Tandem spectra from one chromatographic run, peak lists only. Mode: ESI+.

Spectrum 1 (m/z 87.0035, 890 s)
81.995:9 84.008:33 87.004:100

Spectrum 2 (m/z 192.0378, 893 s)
113.966:76 121.954:24 123.974:24 128.952:100 134.971:31 135.040:58 142.006:26 146.959:90 149.943:44 151.946:30 152.030:31 159.038:28 163.020:26 164.990:27 167.971:33 168.044:23 172.026:40 177.043:26 181.030:63 185.058:24 189.049:28 192.039:95

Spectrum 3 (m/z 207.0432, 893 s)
84.960:48 96.965:15 104.954:12 113.961:19 118.966:33 120.940:15 122.018:15 125.984:100 126.990:12 127.049:13 136.973:14 143.995:45 160.048:16 173.039:18 175.037:12 182.955:19 185.023:24 186.055:13 187.903:18 200.045:22 201.048:13 207.045:66

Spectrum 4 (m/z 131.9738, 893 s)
80.990:25 85.062:35 85.946:67 86.095:100 88.012:72 89.939:41 97.015:57 97.970:28 98.006:29 99.002:57 100.011:38 104.008:75 108.007:25 109.024:34 113.962:71 116.969:28 117.938:30 118.987:31 121.964:57 122.020:75 128.952:27 131.976:50

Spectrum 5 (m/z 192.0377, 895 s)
84.960:38 128.952:100 140.953:25 146.960:39 148.992:39 149.950:41 160.014:44 160.049:24 162.988:22 168.023:40 168.048:22 170.967:23 172.024:51 175.044:50 178.962:24 180.037:28 182.999:34 185.057:28 188.045:25 189.054:41 189.967:24 192.039:62

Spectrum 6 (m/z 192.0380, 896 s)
81.033:25 84.958:25 87.085:31 102.953:26 123.965:32 128.946:58 129.062:26 133.016:35 140.949:33 141.970:44 143.926:25 146.960:44 152.974:35 154.977:27 160.016:100 164.987:52 167.982:38 170.979:25 174.143:39 176.044:50 185.040:28 192.042:44

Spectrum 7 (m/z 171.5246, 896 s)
83.052:32 88.926:40 88.952:59 89.962:35 102.946:33 113.964:83 117.994:35 130.007:68 130.962:35 131.930:100 132.017:35 139.960:36 143.979:32 147.928:32 147.966:60 148.017:84 148.977:61 149.939:37 150.014:98 155.975:41 160.018:68 160.203:36

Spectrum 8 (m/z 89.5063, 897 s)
77.000:9 77.998:34 78.999:6 79.015:3 79.995:2 81.937:16 81.999:5 82.996:8 86.006:11 87.004:100 88.005:7

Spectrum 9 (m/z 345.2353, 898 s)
81.032:23 91.053:7 123.116:8 124.966:6 125.056:57 133.099:7 181.067:8 185.063:18 185.997:8 213.054:100 214.058:15 219.142:6 243.170:75 261.183:11 272.992:6 282.884:10 284.202:7 286.251:7 305.082:6 313.297:6 314.086:33 329.008:7

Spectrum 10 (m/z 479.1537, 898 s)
213.052:3 251.067:100 252.071:15 269.076:19

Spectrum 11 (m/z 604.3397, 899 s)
95.083:5 125.056:4 213.054:25 216.040:3 228.074:8 229.082:5 243.170:20 244.177:3 259.094:4 281.075:12 299.084:3 327.161:3 333.040:4 343.226:3 345.239:100 346.244:22 349.141:95 350.139:8 382.829:3 386.103:5 491.148:6 547.079:3

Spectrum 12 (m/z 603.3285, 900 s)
81.031:14 125.056:12 175.039:6 183.098:10 203.178:5 213.053:28 228.079:8 243.068:10 243.171:29 244.178:7 281.078:18 299.090:7 316.215:4 327.164:5 345.172:5 345.239:100 346.243:15 349.142:98 350.143:10 374.008:7 378.211:4 380.098:5

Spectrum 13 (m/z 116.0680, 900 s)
78.983:11 80.999:13 84.935:9 84.955:7 87.005:12 88.931:35 90.947:41 94.941:6 99.933:11 100.943:12 102.948:11 104.945:4 113.964:100 116.069:97

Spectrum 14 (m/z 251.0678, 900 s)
81.067:21 113.962:19 115.961:17 189.990:18 195.067:55 199.038:18 206.026:20 207.080:17 219.260:21 219.871:18 221.062:33 222.063:20 224.927:23 226.896:19 226.919:39 227.035:20 231.048:21 231.836:17 232.059:18 239.908:23 243.891:23 251.065:100

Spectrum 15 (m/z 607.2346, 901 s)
81.031:3 213.054:4 243.063:8 243.170:2 244.178:3 258.089:3 281.075:5 285.045:2 345.238:10 346.246:11 349.140:100 350.142:24 395.109:2 491.137:3

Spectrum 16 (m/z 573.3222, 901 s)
81.030:9 125.058:13 147.116:4 183.096:2 203.172:3 213.055:12 227.078:3 243.170:26 244.172:6 251.067:3 258.085:3 315.088:3 327.160:8 343.032:4 345.238:100 346.238:23 347.015:3 349.140:69 350.147:3 379.064:3 434.531:3 571.121:3

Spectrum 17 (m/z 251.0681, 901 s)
111.043:6 111.984:9 113.964:9 127.111:9 130.971:8 131.963:7 141.959:8 142.968:7 157.023:6 190.931:6 195.105:9 201.040:7 207.031:6 208.994:7 209.040:7 220.071:10 221.051:8 226.924:10 229.087:10 234.197:7 249.109:8 251.069:100

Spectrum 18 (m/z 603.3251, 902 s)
81.031:5 125.058:9 185.059:4 213.055:24 228.078:6 229.087:4 239.066:3 243.064:5 243.171:20 259.094:5 281.082:11 299.091:4 327.153:5 345.242:86 346.242:31 347.254:4 349.143:100 350.144:5 351.079:4 374.013:4 377.030:3 386.120:4

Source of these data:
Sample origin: Citrus sinensis
Acquired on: maXis 4G
Preparation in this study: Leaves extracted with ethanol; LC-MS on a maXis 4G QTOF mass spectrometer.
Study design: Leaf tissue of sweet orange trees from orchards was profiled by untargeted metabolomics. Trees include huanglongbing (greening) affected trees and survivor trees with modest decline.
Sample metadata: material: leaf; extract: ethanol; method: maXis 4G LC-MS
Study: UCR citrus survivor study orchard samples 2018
